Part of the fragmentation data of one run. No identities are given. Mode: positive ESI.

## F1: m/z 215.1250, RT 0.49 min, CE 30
54.065 ... 14
116.014 ... 13
215.125 ... 100

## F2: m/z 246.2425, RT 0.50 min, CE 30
67.031 ... 13
88.910 ... 12
213.915 ... 20
246.242 ... 100

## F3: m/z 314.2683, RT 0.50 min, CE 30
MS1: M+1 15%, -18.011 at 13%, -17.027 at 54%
62.209 ... 36
73.491 ... 37
76.470 ... 41
82.437 ... 45
118.908 ... 40
129.658 ... 38
139.212 ... 37
155.082 ... 41
196.612 ... 37
214.558 ... 62
214.570 ... 100
302.792 ... 55

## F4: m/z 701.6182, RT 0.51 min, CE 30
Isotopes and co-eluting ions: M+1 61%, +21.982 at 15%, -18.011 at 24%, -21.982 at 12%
50.970 ... 28
130.891 ... 30
181.779 ... 35
200.062 ... 25
302.786 ... 100
328.938 ... 28
453.890 ... 35
565.730 ... 34
566.967 ... 37
577.250 ... 28

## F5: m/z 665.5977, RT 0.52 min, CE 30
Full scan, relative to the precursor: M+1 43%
123.000 ... 72
195.002 ... 73
223.034 ... 73
236.787 ... 75
302.791 ... 100
355.962 ... 92
357.100 ... 79
503.021 ... 84
634.780 ... 87

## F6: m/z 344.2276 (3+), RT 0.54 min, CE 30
89.048 ... 28
89.060 ... 44
131.912 ... 26
133.086 ... 33
136.832 ... 31
174.438 ... 28
214.570 ... 100
290.763 ... 31
302.795 ... 41
311.231 ... 31
332.109 ... 32
442.161 ... 29
516.946 ... 29
549.182 ... 32
552.968 ... 32
613.112 ... 29
664.920 ... 30
683.959 ... 42
788.858 ... 32
882.412 ... 36
911.456 ... 30
955.475 ... 37
994.048 ... 34
1014.279 ... 30
1030.746 ... 29

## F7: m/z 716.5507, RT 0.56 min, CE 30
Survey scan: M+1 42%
50.976 ... 55
89.060 ... 100
133.086 ... 64
142.901 ... 47
152.038 ... 52
154.087 ... 49
252.011 ... 54
302.787 ... 88
367.775 ... 69
390.366 ... 57
483.556 ... 59

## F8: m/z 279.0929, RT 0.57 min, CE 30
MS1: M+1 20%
62.063 ... 13
109.922 ... 7
131.008 ... 7
167.883 ... 7
211.079 ... 10
211.088 ... 65
211.102 ... 15
266.130 ... 7
279.093 ... 100

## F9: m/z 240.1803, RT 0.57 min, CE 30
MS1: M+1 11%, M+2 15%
89.060 ... 66
139.062 ... 28
195.122 ... 100
199.072 ... 29

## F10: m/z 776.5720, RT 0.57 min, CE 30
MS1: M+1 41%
62.054 ... 39
89.060 ... 100
116.856 ... 31
194.772 ... 36
197.927 ... 28
278.276 ... 35
298.229 ... 30
302.790 ... 75
330.977 ... 31
601.812 ... 32
614.732 ... 35

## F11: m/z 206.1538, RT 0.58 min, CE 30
59.062 ... 7
206.154 ... 100

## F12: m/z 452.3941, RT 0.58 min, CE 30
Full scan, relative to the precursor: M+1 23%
87.090 ... 22
89.060 ... 43
121.022 ... 22
133.086 ... 28
191.133 ... 21
219.885 ... 22
302.792 ... 100
315.156 ... 22
350.171 ... 23
404.940 ... 21

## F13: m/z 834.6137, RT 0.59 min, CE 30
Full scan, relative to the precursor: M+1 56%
62.017 ... 58
89.060 ... 83
132.027 ... 44
133.086 ... 64
302.787 ... 100
359.925 ... 54
451.733 ... 52
517.961 ... 54
603.147 ... 55
638.539 ... 50
640.478 ... 53
755.354 ... 57

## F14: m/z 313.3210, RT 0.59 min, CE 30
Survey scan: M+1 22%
75.063 ... 32
77.000 ... 33
142.159 ... 68
172.169 ... 64
302.792 ... 46
313.320 ... 100

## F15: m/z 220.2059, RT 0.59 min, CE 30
55.955 ... 9
86.992 ... 10
199.946 ... 10
220.206 ... 100

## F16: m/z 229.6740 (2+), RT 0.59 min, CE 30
53.844 ... 4
57.258 ... 5
62.333 ... 4
64.409 ... 4
67.704 ... 4
74.357 ... 5
83.959 ... 4
85.623 ... 5
96.934 ... 5
118.239 ... 5
118.417 ... 5
134.502 ... 5
150.100 ... 5
177.974 ... 5
214.449 ... 20
229.674 ... 100
277.192 ... 5
302.789 ... 7
306.711 ... 6

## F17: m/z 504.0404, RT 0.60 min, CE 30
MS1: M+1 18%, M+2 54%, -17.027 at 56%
62.935 ... 77
87.883 ... 67
89.069 ... 63
89.127 ... 90
90.091 ... 80
107.060 ... 66
170.180 ... 67
174.894 ... 66
192.147 ... 79
231.017 ... 70
244.910 ... 71
281.836 ... 75
302.785 ... 80
314.939 ... 70
322.783 ... 75
339.089 ... 72
400.038 ... 76
487.012 ... 100
501.566 ... 71

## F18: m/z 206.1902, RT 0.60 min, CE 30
160.097 ... 14
179.911 ... 9
182.113 ... 9
182.877 ... 8
188.107 ... 13
206.190 ... 100

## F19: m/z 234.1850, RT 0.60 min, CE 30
73.029 ... 11
189.066 ... 9
211.175 ... 10
234.185 ... 100

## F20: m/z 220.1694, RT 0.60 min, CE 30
55.015 ... 7
82.069 ... 7
214.866 ... 29
214.877 ... 10
220.169 ... 100

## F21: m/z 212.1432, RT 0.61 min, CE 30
62.089 ... 11
63.884 ... 9
88.953 ... 11
89.060 ... 33
110.965 ... 10
133.086 ... 17
183.829 ... 8
195.122 ... 36
212.143 ... 100

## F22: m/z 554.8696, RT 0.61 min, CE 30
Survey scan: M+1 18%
65.896 ... 50
72.904 ... 48
286.148 ... 52
289.166 ... 62
302.791 ... 100
324.035 ... 55
507.257 ... 65
545.991 ... 59

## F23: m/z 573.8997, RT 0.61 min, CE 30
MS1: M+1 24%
101.042 ... 35
171.891 ... 48
233.076 ... 41
273.163 ... 46
302.792 ... 100
388.390 ... 45
430.434 ... 42

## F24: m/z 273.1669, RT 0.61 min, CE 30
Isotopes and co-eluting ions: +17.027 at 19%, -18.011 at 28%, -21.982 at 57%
119.971 ... 11
145.189 ... 11
214.829 ... 11
221.865 ... 13
261.936 ... 11
273.167 ... 100

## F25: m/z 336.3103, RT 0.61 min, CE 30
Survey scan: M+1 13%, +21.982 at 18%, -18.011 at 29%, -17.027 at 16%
50.342 ... 19
53.285 ... 21
53.332 ... 21
54.698 ... 26
55.836 ... 19
58.090 ... 22
60.216 ... 20
65.781 ... 21
71.217 ... 24
90.811 ... 26
107.011 ... 21
117.593 ... 24
170.391 ... 24
203.513 ... 26
214.576 ... 100

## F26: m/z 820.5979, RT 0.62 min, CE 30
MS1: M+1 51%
68.086 ... 18
139.878 ... 17
166.183 ... 21
234.099 ... 17
302.795 ... 100
549.873 ... 21
765.288 ... 22

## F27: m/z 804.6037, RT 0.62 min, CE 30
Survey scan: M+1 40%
64.992 ... 57
85.921 ... 48
89.060 ... 100
133.086 ... 58
214.157 ... 43
302.784 ... 50
518.156 ... 68
530.344 ... 54
561.597 ... 52
729.107 ... 55

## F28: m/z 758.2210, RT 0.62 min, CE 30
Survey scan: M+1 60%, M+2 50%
153.060 ... 84
206.174 ... 88
248.000 ... 68
280.866 ... 74
302.798 ... 100
304.913 ... 75
367.375 ... 79
370.294 ... 72
376.841 ... 68
392.075 ... 71
421.096 ... 72

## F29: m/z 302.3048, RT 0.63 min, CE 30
69.925 ... 15
156.875 ... 17
195.877 ... 14
211.207 ... 19
220.119 ... 17
302.304 ... 100

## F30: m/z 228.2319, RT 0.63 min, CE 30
83.025 ... 14
86.947 ... 14
112.954 ... 14
124.160 ... 16
128.155 ... 13
142.991 ... 14
150.835 ... 15
158.097 ... 14
163.964 ... 43
205.040 ... 24
214.796 ... 48
222.265 ... 13
228.232 ... 100

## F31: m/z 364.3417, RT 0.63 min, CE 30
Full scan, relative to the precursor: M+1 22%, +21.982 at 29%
55.063 ... 42
200.884 ... 47
214.803 ... 100
214.815 ... 89
216.165 ... 45
221.771 ... 48
302.796 ... 50

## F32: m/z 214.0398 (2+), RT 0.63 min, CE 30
63.668 ... 24
82.822 ... 25
83.111 ... 29
101.242 ... 24
124.891 ... 28
128.148 ... 27
136.757 ... 25
137.511 ... 28
148.963 ... 27
191.024 ... 100
212.407 ... 28
214.039 ... 30
218.145 ... 28
272.914 ... 24
302.799 ... 26
416.483 ... 34

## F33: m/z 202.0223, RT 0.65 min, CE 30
50.051 ... 11
106.001 ... 10
149.096 ... 21
167.106 ... 31
179.006 ... 100
202.022 ... 53

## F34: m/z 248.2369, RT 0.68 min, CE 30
79.082 ... 16
83.883 ... 16
119.133 ... 19
182.092 ... 14
210.963 ... 17
248.237 ... 100

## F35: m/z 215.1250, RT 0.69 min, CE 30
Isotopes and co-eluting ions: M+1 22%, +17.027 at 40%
65.968 ... 12
67.998 ... 11
68.898 ... 12
156.902 ... 14
161.859 ... 12
215.125 ... 100

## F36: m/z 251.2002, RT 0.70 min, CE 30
54.973 ... 35
59.050 ... 79
86.080 ... 38
101.883 ... 35
193.773 ... 43
209.836 ... 38
213.928 ... 80
213.940 ... 100
227.907 ... 72

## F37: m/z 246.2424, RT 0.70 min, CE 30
57.895 ... 22
246.242 ... 100

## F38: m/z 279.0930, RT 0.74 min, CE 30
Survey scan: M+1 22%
67.944 ... 6
159.198 ... 6
277.088 ... 6
279.093 ... 100

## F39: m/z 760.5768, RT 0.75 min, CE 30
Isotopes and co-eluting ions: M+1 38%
71.001 ... 31
84.927 ... 28
89.060 ... 64
110.044 ... 26
133.086 ... 46
204.204 ... 31
215.064 ... 100
223.146 ... 28
294.119 ... 30
302.785 ... 48
341.397 ... 29
375.955 ... 36
387.033 ... 32
487.193 ... 34
602.869 ... 33
743.422 ... 38

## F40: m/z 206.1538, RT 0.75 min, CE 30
51.046 ... 5
206.154 ... 100

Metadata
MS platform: Thermo Q Exactive HF-X Orbitrap
Study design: Hep3B liver cells expressing wild type or I148M mutant PNPLA3 were grown with or without oleic acid to study effects on the cellular lipidome. The design crosses genotype with oleic acid supplementation, with three biological replicates and technical injections each.
This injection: run type: pooled QC; method: data-dependent MS2, positive mode; material: Hep3B Cells; chromatography: Reversed phase; Thermo Accucore C30 (150 x 2.1mm,2.6um)
Study: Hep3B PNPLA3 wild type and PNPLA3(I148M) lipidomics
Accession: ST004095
